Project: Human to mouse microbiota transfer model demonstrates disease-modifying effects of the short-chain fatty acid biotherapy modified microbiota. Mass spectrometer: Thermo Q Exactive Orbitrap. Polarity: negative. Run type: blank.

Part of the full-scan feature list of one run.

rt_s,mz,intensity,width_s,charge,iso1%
1697,517.274,4.0e4,11,-,-
1697,128.072,3.4e4,16,-,-
1698,246.898,4.0e4,10,-,-
1698,136.040,3.7e4,17,-,-
1698,96.985,3.3e4,16,-,-
1700,309.122,9.1e4,23,-,-
1700,140.919,8.8e4,15,-,-
1700,294.135,6.8e4,30,-,-
1700,212.075,6.1e4,8,-,-
1700,124.040,6.0e4,21,-,-
1700,169.834,3.9e4,7,-,-
1700,85.999,3.6e4,6,-,-
1701,532.258,1.4e5,16,-,-
1701,142.917,8.0e4,16,-,-
1701,134.865,7.9e4,57,-,-
1701,156.067,4.3e4,19,-,-
1701,140.071,4.0e4,4,-,-
1702,308.003,9.1e4,12,-,-
1702,213.160,5.1e4,6,-,-
1702,198.954,5.0e4,23,-,-
1702,759.420,5.0e4,13,-,-
1702,451.224,3.4e4,6,-,-
1703,267.025,1.7e5,15,-,-
1703,224.340,9.4e4,19,-,-
1703,517.333,8.4e4,52,-,-
1703,529.008,8.1e4,29,-,-
1703,172.958,5.4e4,15,-,-
1703,597.311,5.0e4,14,-,-
1703,144.045,4.9e4,20,-,-
1703,539.293,3.5e4,15,-,-
1704,246.020,9.6e4,21,-,-
1704,738.513,5.4e4,30,-,-
1704,277.217,4.0e4,17,-,-
1704,155.108,4.0e4,23,-,-
1704,255.284,3.9e4,6,-,-
1704,167.953,3.5e4,6,-,-
1704,283.252,3.4e4,16,-,-
1705,227.166,8.8e4,43,-,-
1705,274.181,6.2e4,11,-,-
1705,243.196,4.2e4,10,-,-
1705,517.274,4.0e4,8,-,-
1705,100.002,3.4e4,23,-,-
1705,93.034,1.6e5,8,-,-
1705,214.984,8.1e4,19,-,-
1705,225.149,5.5e4,19,-,-
1705,125.035,5.0e4,14,-,-
1705,592.261,5.0e4,8,-,-
1706,94.993,1.3e5,23,-,-
1706,213.032,1.1e5,25,-,-
1706,255.188,5.0e4,9,-,-
1706,716.472,4.8e4,15,-,-
1706,427.070,4.8e4,20,-,-
1706,579.276,4.8e4,22,-,-
1706,382.206,4.5e4,33,-,-
1706,784.461,4.3e4,24,-,-
1706,550.990,3.8e4,17,-,-
1707,185.155,5.9e4,39,-,-
1707,298.190,5.6e4,14,-,-
1707,508.030,5.4e4,21,-,-
1707,297.153,4.6e4,9,-,-
1707,205.334,4.5e4,6,-,-
1708,289.160,7.0e4,31,-,-
1708,286.177,5.6e4,19,-,-
1709,123.989,8.8e4,115,-,-
1709,283.252,5.1e4,6,-,-
1709,100.989,4.6e4,16,-,-
1709,212.835,3.8e4,5,-,-
1710,213.976,1.0e5,19,-,-
1710,255.205,6.5e4,14,-,-
1710,242.221,4.4e4,34,-,-
1710,763.468,4.0e4,11,-,-
1710,210.113,3.8e4,5,-,-
1710,100.040,3.7e4,13,-,-
1710,212.075,3.6e4,8,-,-
1711,163.062,1.1e5,8,-,-
1711,110.036,9.8e4,12,-,-
1711,134.036,7.8e4,22,-,-
1711,138.067,7.5e4,18,-,-
1711,226.181,3.9e4,9,-,-
1712,251.148,4.5e4,8,-,-
1713,150.067,1.0e5,8,-,-
1713,846.458,4.2e4,17,-,-
1713,397.226,3.9e4,7,-,-
1713,162.067,3.7e4,12,-,-
1714,117.056,3.9e4,39,-,-
1715,91.030,1.7e5,5,-,-
1715,136.052,1.6e5,12,-,-
1715,92.025,1.6e5,10,-,-
1715,123.056,1.2e5,7,-,-
1715,148.052,1.2e5,9,-,-
1715,124.051,1.0e5,9,-,-
1715,111.056,1.0e5,12,-,-
1715,133.052,9.8e4,10,-,-
1715,118.041,8.7e4,13,-,-
1715,97.041,8.6e4,8,-,-
1715,122.036,8.4e4,10,-,-
1715,105.046,7.4e4,10,-,-
1715,95.025,6.1e4,13,-,-
1715,121.041,5.1e4,18,-,-
1715,496.301,5.1e4,6,-,-
1715,111.020,4.9e4,36,-,-
1716,205.333,4.5e4,7,-,-
1716,143.071,4.4e4,20,-,-
1718,151.005,1.1e5,18,-,-
1718,151.998,6.7e4,18,-,-
1722,212.835,3.6e4,23,-,-
1723,169.929,1.0e5,74,-,-
1729,94.993,6.2e4,20,-,-
1735,186.958,4.6e4,49,-,-
1737,90.971,1.3e5,53,-,-
1740,398.887,3.3e4,28,-,-
1742,252.930,6.4e4,45,-,-
1742,251.032,3.8e4,42,-,-
1745,358.894,5.0e4,61,-,-
1747,145.052,1.7e5,4,-,-
1747,163.062,1.6e5,4,-,-
1747,120.057,1.5e5,4,-,-
1747,136.052,1.5e5,4,-,-
1747,148.052,1.3e5,4,-,-
1747,131.036,1.3e5,4,-,-
1747,123.056,1.3e5,4,-,-
1747,130.041,1.2e5,4,-,-
1747,133.052,1.2e5,4,-,-
1747,122.036,1.0e5,4,-,-
1747,150.067,1.0e5,4,-,-
1747,134.036,9.9e4,4,-,-
1747,121.052,9.2e4,4,-,-
1747,147.067,8.4e4,4,-,-
1747,159.067,8.3e4,6,-,-
1747,186.078,7.6e4,4,-,-
1747,105.046,6.8e4,4,-,-
1747,146.072,5.7e4,6,-,-
1747,189.078,5.1e4,5,-,-
1747,149.047,4.7e4,4,-,-
1747,187.062,4.2e4,6,-,-
1747,173.083,4.1e4,5,-,-
1747,184.062,3.5e4,14,-,-
1747,273.076,3.4e4,43,-,-
1748,356.996,4.0e4,79,-,-
1748,464.859,3.2e4,33,-,-
1749,291.927,6.4e4,107,-,-
1753,110.036,5.9e4,7,-,-
1753,292.923,5.1e4,63,-,-
1753,162.067,4.4e4,24,-,-
1756,98.949,7.1e4,27,-,-
1760,149.018,3.3e4,21,-,-
1765,247.938,5.9e4,91,-,-
1765,186.078,4.7e4,17,-,-
1774,110.036,6.1e4,17,-,-
1811,119.947,4.3e4,33,-,-
1813,107.036,1.5e5,5,-,-
1813,133.052,5.3e4,4,-,-
1840,90.971,1.3e5,84,-,-
1877,107.044,4.4e4,16,-,-
1882,90.971,1.4e5,51,-,-
1888,121.052,1.7e5,4,-,-
1888,136.052,1.1e5,16,-,-
1888,122.036,9.5e4,4,-,-
1888,110.036,7.0e4,13,-,-
1888,148.051,6.1e4,8,-,-
1888,134.036,5.9e4,15,-,-
1888,175.062,4.7e4,5,-,-
1888,179.057,4.5e4,4,-,-
1888,149.047,4.5e4,10,-,-
1888,140.046,4.4e4,6,-,-
1888,138.031,4.0e4,16,-,-
1888,107.025,3.4e4,11,-,-
1893,132.057,1.3e5,9,-,-
1893,145.052,1.2e5,8,-,-
1893,130.041,5.8e4,4,-,-
1893,105.046,4.8e4,7,-,-
1893,147.067,4.4e4,15,-,-
1893,186.078,4.2e4,7,-,-
1893,177.078,3.9e4,14,-,-
1901,90.971,1.4e5,8,-,-
1904,96.970,1.8e5,10,-,-
1915,90.971,1.4e5,13,-,-
